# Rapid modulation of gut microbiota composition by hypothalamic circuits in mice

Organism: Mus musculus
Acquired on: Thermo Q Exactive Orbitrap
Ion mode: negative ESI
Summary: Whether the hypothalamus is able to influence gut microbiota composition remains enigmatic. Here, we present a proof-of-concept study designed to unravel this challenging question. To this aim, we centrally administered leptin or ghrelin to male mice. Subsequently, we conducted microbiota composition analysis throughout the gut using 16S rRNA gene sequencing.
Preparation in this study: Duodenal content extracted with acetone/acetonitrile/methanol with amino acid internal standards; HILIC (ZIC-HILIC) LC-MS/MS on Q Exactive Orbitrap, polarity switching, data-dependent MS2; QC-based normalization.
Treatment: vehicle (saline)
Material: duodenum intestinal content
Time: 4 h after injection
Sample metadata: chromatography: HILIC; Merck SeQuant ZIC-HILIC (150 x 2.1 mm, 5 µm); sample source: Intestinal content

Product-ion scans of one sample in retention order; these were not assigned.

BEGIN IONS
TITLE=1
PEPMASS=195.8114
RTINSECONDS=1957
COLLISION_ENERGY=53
195.8115 39
160.8439 100
91.9927 44
78.9224 25
69.0152 25
61.9883 53
END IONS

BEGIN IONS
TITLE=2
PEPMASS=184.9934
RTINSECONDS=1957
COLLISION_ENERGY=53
116.9541 13
91.9948 15
91.9897 19
68.9958 100
55.9208 11
END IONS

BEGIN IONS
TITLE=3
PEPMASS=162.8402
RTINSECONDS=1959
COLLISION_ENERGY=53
162.8406 36
118.9940 3
61.9883 100
END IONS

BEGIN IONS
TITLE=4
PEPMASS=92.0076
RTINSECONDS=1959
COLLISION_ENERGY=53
62.8111 100
61.8440 86
56.3930 89
END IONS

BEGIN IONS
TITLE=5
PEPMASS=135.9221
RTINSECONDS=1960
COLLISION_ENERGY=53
102.2883 6
75.6376 6
61.9883 100
END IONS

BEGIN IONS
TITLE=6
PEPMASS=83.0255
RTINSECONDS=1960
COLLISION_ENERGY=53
83.0255 100
77.5724 7
57.8396 7
52.6108 6
END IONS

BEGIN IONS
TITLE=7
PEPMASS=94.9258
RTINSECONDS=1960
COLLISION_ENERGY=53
94.9261 100
91.9888 64
73.5766 41
66.6794 34
51.9014 43
END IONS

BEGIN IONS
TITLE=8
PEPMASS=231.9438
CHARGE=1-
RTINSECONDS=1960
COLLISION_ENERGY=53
154.0452 4
117.9093 4
99.9268 11
91.9928 9
91.9880 4
61.9883 100
END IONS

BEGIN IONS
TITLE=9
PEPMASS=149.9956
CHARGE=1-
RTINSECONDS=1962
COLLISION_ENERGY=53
149.9958 100
137.1436 16
106.0060 67
91.9905 38
END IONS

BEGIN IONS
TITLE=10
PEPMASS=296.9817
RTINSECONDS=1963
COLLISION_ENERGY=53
183.0133 18
119.0519 16
112.9872 10
91.9895 13
79.9579 11
68.9959 100
END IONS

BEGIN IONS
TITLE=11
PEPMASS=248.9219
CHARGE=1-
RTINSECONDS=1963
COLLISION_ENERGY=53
224.2348 31
192.9053 26
184.8534 29
99.9270 100
91.9904 26
61.9884 57
54.0741 20
END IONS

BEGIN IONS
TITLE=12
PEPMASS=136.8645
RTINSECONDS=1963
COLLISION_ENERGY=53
136.8640 100
93.0465 17
91.9900 20
65.9985 21
END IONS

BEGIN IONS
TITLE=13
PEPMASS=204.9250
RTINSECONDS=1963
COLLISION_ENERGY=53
91.9894 13
89.9273 9
61.9884 100
54.0770 7
END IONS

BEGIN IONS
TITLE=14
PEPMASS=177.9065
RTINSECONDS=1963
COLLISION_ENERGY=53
160.6083 18
91.9898 21
62.1873 20
61.9884 100
51.7664 14
51.1981 17
END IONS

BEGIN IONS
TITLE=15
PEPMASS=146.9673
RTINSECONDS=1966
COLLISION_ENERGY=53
61.9884 100
END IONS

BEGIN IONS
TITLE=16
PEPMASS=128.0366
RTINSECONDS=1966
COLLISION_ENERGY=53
128.0367 100
92.9959 39
91.9905 60
77.0708 40
END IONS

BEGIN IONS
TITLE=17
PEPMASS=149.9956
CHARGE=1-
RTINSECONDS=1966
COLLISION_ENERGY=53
132.8790 100
113.7728 76
111.2796 73
75.7726 74
73.9664 92
70.5064 75
END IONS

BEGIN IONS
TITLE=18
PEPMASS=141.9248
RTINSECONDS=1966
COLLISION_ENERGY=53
113.0055 29
109.9354 83
99.9269 100
61.9884 42
END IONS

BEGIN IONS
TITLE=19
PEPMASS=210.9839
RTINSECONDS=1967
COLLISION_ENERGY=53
130.1196 56
129.9619 53
113.1210 58
91.0289 54
68.9958 100
END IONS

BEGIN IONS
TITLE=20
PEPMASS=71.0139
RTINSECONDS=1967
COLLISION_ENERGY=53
71.0140 100
65.6350 15
64.2818 17
61.0442 14
60.6241 14
50.3988 12
50.0928 16
END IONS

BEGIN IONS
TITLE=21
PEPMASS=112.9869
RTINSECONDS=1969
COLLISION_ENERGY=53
112.9873 3
68.9959 100
END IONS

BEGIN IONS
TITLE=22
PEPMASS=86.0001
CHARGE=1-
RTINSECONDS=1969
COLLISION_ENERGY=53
86.0002 100
66.9643 4
64.3757 4
61.4994 4
END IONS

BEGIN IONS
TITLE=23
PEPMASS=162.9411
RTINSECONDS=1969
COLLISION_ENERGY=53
118.9944 3
61.9884 100
54.0079 2
END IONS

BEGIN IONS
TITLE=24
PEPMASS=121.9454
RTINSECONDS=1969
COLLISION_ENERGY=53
95.8175 2
61.9883 100
END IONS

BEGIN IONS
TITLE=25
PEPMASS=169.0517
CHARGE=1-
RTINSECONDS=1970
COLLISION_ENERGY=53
143.0411 71
97.9860 63
91.9955 73
91.9899 100
87.1161 61
85.0303 83
83.0145 70
END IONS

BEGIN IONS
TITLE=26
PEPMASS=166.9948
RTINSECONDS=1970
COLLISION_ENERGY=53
138.6863 16
78.3901 15
72.4171 16
71.3034 14
68.9958 100
62.6308 14
END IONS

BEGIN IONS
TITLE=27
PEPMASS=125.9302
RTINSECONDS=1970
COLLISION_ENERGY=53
125.9308 100
91.9915 26
86.5673 23
80.9236 24
50.8826 20
END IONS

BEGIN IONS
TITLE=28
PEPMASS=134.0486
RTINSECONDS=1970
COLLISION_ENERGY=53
134.0492 100
127.4232 45
104.5376 38
91.9919 46
87.3024 37
81.8130 46
76.2822 36
63.8613 39
56.6082 36
50.4944 33
END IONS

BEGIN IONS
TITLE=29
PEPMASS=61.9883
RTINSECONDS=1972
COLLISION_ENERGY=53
61.9883 100
END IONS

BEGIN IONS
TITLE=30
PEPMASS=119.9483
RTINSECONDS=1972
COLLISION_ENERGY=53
61.9883 100
END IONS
